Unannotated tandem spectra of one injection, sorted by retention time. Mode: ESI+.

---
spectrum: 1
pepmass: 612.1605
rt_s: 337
mz_values: [207.0333,223.0619,265.0220,267.0024,281.0499,297.0815,299.0654,355.0695,371.1004,373.0799,400.9758,475.0162,595.1293,595.1530,612.1621]
intensity_values: [140,220,29,129,485,349,57,639,105,51,38,39,119,76,999]

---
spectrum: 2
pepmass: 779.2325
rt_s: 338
mz_values: [146.9821,184.0721,356.0652,358.0714,371.0946,372.1033,373.0971,374.1084,506.1099,574.4877,574.5130,595.4686,596.4711,719.4647,720.4673,744.1877,756.5500,779.2298]
intensity_values: [163,67,63,56,55,79,95,62,77,116,77,226,846,216,999,142,75,743]

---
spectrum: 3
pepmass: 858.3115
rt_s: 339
mz_values: [184.0714,477.3385,503.3331,534.9642,544.3381,595.4734,603.2896,604.2708,604.2805,685.0395,756.5566,757.5179,757.5640,778.5316,780.5595,800.5424,800.5864,858.3058]
intensity_values: [251,104,150,133,372,117,211,117,188,350,193,105,439,293,214,180,451,999]

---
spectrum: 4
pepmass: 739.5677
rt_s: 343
mz_values: [86.0986,146.9830,184.0753,185.0725,556.5090,597.4711,598.4880,680.4979,739.5637]
intensity_values: [7,9,67,10,133,9,105,115,999]

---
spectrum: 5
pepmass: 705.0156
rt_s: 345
mz_values: [124.9998,184.0738,185.0767]
intensity_values: [43,999,205]

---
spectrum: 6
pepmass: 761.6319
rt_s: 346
mz_values: [184.0729,703.5721]
intensity_values: [220,999]

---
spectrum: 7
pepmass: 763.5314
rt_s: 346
mz_values: [184.0737,185.0784,219.1755,444.2183,445.2235,503.3007,578.5285,622.4836,666.4891,704.5733,704.6015,705.5812,725.5443,726.5733,733.5334,734.0472,763.5320]
intensity_values: [193,75,133,44,28,28,30,156,77,118,31,618,119,30,109,28,999]

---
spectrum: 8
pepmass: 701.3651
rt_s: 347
mz_values: [184.0744]
intensity_values: [999]

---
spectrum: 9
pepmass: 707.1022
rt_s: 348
mz_values: [184.0732,185.0760,186.0772,187.0781,703.5672,704.5750]
intensity_values: [999,254,285,49,41,72]

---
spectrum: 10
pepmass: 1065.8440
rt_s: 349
mz_values: [184.0703,666.4752,703.5732,704.5695,725.5543,726.5496,1065.8290]
intensity_values: [132,142,999,56,618,53,169]

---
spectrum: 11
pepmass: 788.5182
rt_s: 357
mz_values: [184.0726,185.0779,361.2736,603.5333,647.5013,729.5930,730.5941]
intensity_values: [316,41,41,726,682,70,999]

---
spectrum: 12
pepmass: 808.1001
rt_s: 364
mz_values: [184.0733,185.0762,186.0775,806.0067]
intensity_values: [999,206,55,52]

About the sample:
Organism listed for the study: Homo sapiens
Title: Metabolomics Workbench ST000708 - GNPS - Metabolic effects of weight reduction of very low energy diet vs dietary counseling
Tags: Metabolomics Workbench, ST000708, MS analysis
